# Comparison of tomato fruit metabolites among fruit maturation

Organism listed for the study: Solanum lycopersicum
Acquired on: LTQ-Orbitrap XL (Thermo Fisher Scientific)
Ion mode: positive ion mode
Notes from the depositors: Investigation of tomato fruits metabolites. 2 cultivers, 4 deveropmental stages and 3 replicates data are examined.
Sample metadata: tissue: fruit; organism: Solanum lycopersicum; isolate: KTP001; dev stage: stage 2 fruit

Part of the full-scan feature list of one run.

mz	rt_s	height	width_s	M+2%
199.191	3325	5.8e4	27	-
235.171	3327	3.2e4	14	-
818.914	3329	3.9e4	41	-
235.187	3329	3.8e4	18	-
235.176	3331	5.3e4	52	-
577.920	3331	3.5e4	21	-
834.615	3331	3.4e4	43	-
790.589	3333	1.2e5	47	-
577.698	3335	3.2e4	19	-
577.659	3335	3.2e4	21	-
818.412	3337	4.1e4	71	-
327.107	3339	4.3e4	10	-
235.169	3339	3.4e4	12	-
327.100	3341	5.2e4	29	-
577.911	3341	3.4e4	15	-
487.297	3344	3.5e4	24	-
747.566	3346	1.3e5	48	-
504.324	3346	4.5e4	21	-
577.898	3346	3.3e4	15	-
242.248	3348	4.4e4	22	-
235.185	3352	9.8e4	31	-
199.192	3352	5.9e4	14	-
327.072	3352	4.6e4	7	-
577.655	3354	3.5e4	14	-
336.326	3361	1.0e5	32	-
641.483	3361	4.9e4	41	-
327.073	3362	5.5e4	10	-
368.316	3365	4.7e4	27	-
685.510	3367	5.4e4	18	-
572.464	3367	5.2e4	53	-
378.045	3367	3.7e4	50	-
327.082	3370	6.7e4	12	-
199.187	3370	6.3e4	10	-
403.233	3372	3.3e4	26	-
199.184	3372	3.2e4	15	-
235.170	3372	3.1e4	18	-
195.088	3374	1.4e5	7	-
235.176	3374	6.0e4	30	-
597.457	3374	5.8e4	42	-
577.827	3374	3.8e4	8	-
577.763	3374	3.6e4	10	-
327.089	3375	4.6e4	8	-
577.878	3375	3.4e4	12	-
577.809	3375	3.2e4	26	-
660.516	3377	6.5e4	44	-
199.188	3380	6.1e4	15	-
616.490	3380	6.0e4	46	-
577.860	3380	3.4e4	15	-
371.227	3384	3.2e4	44	-
199.193	3385	5.3e4	14	-
553.431	3387	7.3e4	46	-
577.837	3389	3.8e4	16	-
509.405	3392	7.4e4	46	-
199.190	3392	6.4e4	18	-
327.201	3392	4.6e4	44	-
327.081	3394	5.8e4	16	-
245.226	3396	8.1e4	19	-
283.175	3396	6.3e4	49	-
370.332	3396	5.2e4	20	-
540.947	3396	3.9e4	15	-
465.378	3398	1.3e5	47	-
111.020	3398	3.2e4	45	-
263.237	3400	1.3e5	19	-
577.669	3400	3.4e4	20	-
195.123	3401	1.1e5	56	-
239.149	3401	8.3e4	53	-
327.090	3401	4.8e4	17	-
577.604	3401	3.2e4	13	-
421.352	3403	2.3e5	45	-
235.176	3403	5.6e4	50	-
327.085	3403	3.5e4	27	-
810.917	3405	1.9e5	200	-
578.048	3409	3.2e4	15	-
422.384	3411	4.5e4	46	-
235.175	3413	6.8e4	23	-
333.300	3415	2.2e5	50	-
151.096	3415	1.8e5	54	-
350.326	3415	1.7e5	50	-
378.358	3415	5.2e4	46	-
199.190	3417	5.4e4	31	-
235.187	3417	4.5e4	17	-
577.869	3417	3.2e4	29	-
107.070	3419	7.5e4	44	-
195.088	3421	1.4e5	46	-
289.274	3421	4.5e4	46	-
327.080	3424	4.3e4	15	-
577.958	3436	4.1e4	17	-
811.919	3436	3.5e4	21	-
235.185	3438	1.2e5	12	-
327.068	3438	5.2e4	17	-
102.093	3438	4.8e4	6	-
199.180	3438	4.1e4	17	-
577.655	3438	3.8e4	15	-
181.122	3440	4.5e4	642	-
577.927	3442	4.2e4	16	-
577.832	3442	3.4e4	68	-
327.060	3446	4.5e4	12	-
534.937	3448	3.6e4	35	-
327.072	3452	3.4e4	16	-
577.781	3456	4.0e4	14	-
280.263	3457	9.1e4	35	-
577.770	3459	3.5e4	37	-
577.706	3459	3.2e4	29	-
199.189	3461	7.1e4	43	-
327.087	3461	5.7e4	25	-
268.263	3463	1.4e5	23	-
327.093	3463	5.8e4	8	-
577.848	3463	3.7e4	19	-
237.087	3465	6.7e4	1413	-
195.088	3467	1.5e5	76	-
577.871	3467	3.3e4	27	-
235.176	3473	6.7e4	17	-
578.032	3475	4.1e4	12	-
577.975	3477	3.5e4	25	-
327.081	3477	3.4e4	31	-
534.937	3477	3.2e4	21	-
199.180	3479	5.2e4	52	-
577.995	3481	3.2e4	14	-
199.192	3485	6.5e4	16	-
577.818	3487	3.6e4	52	-
199.190	3492	6.4e4	12	-
327.118	3494	3.4e4	8	-
235.185	3502	5.7e4	60	-
327.090	3504	4.6e4	40	-
577.839	3504	3.8e4	37	-
577.859	3504	3.7e4	19	-
577.894	3504	3.6e4	13	-
199.184	3508	6.4e4	15	-
199.180	3508	3.6e4	31	-
327.098	3510	3.9e4	12	-
195.088	3514	1.4e5	21	-
804.604	3514	8.9e4	53	-
540.947	3514	3.9e4	37	-
223.063	3514	3.3e4	12	-
199.186	3516	6.8e4	31	-
577.929	3516	3.3e4	16	-
489.227	3518	3.3e4	16	-
445.120	3519	9.6e4	20	20
371.101	3519	5.2e4	18	-
480.157	3519	4.9e4	18	-
463.130	3521	2.4e5	20	21
235.176	3523	6.2e4	63	-
167.055	3523	3.3e4	23	-
760.578	3525	2.5e5	56	-
327.083	3527	6.0e4	10	-
311.294	3527	3.1e4	29	-
717.555	3531	1.6e5	58	-
199.187	3533	5.2e4	9	-
199.186	3537	8.5e4	7	-
327.101	3537	5.1e4	13	-
336.202	3537	4.0e4	27	-
195.088	3542	1.3e5	29	-
199.180	3542	6.8e4	9	-
327.094	3542	5.0e4	15	-
199.181	3546	7.7e4	15	-
761.582	3548	1.0e5	56	-
674.532	3552	4.6e4	57	-
248.113	3552	3.7e4	69	-
327.111	3554	3.8e4	13	-
577.796	3555	4.1e4	16	-
577.878	3557	4.2e4	11	-
235.188	3557	3.6e4	14	-
699.525	3561	3.2e4	52	-
195.088	3563	1.2e5	16	-
199.185	3566	5.7e4	19	-
577.812	3570	4.2e4	9	-
655.499	3573	3.8e4	54	-
578.038	3573	3.7e4	31	-
577.888	3573	3.3e4	18	-
195.088	3575	1.3e5	17	-
327.100	3575	5.3e4	28	-
578.009	3575	4.6e4	22	-
171.102	3575	3.8e4	107	-
577.962	3575	3.4e4	10	-
190.055	3575	3.1e4	75	-
235.175	3578	5.5e4	47	-
235.176	3578	5.3e4	17	-
577.910	3578	3.3e4	29	-
327.094	3580	5.0e4	17	-
611.473	3580	4.2e4	62	-
577.927	3580	3.5e4	22	-
199.189	3581	7.0e4	9	-
327.201	3583	4.1e4	52	-
578.048	3585	3.6e4	43	-
327.088	3587	4.4e4	12	-
577.984	3587	3.6e4	22	-
585.477	3588	2.3e5	62	-
239.149	3588	8.5e4	66	-
567.447	3590	5.1e4	56	-
327.081	3592	4.7e4	19	-
235.184	3595	1.0e5	7	-
195.123	3597	1.0e5	81	-
523.420	3597	6.1e4	50	-
578.022	3599	3.3e4	14	-
392.373	3601	4.2e4	52	-
327.074	3601	4.2e4	26	-
818.914	3601	3.4e4	11	-
577.912	3601	3.2e4	11	-
497.424	3608	2.2e5	62	-
151.097	3608	1.8e5	70	-
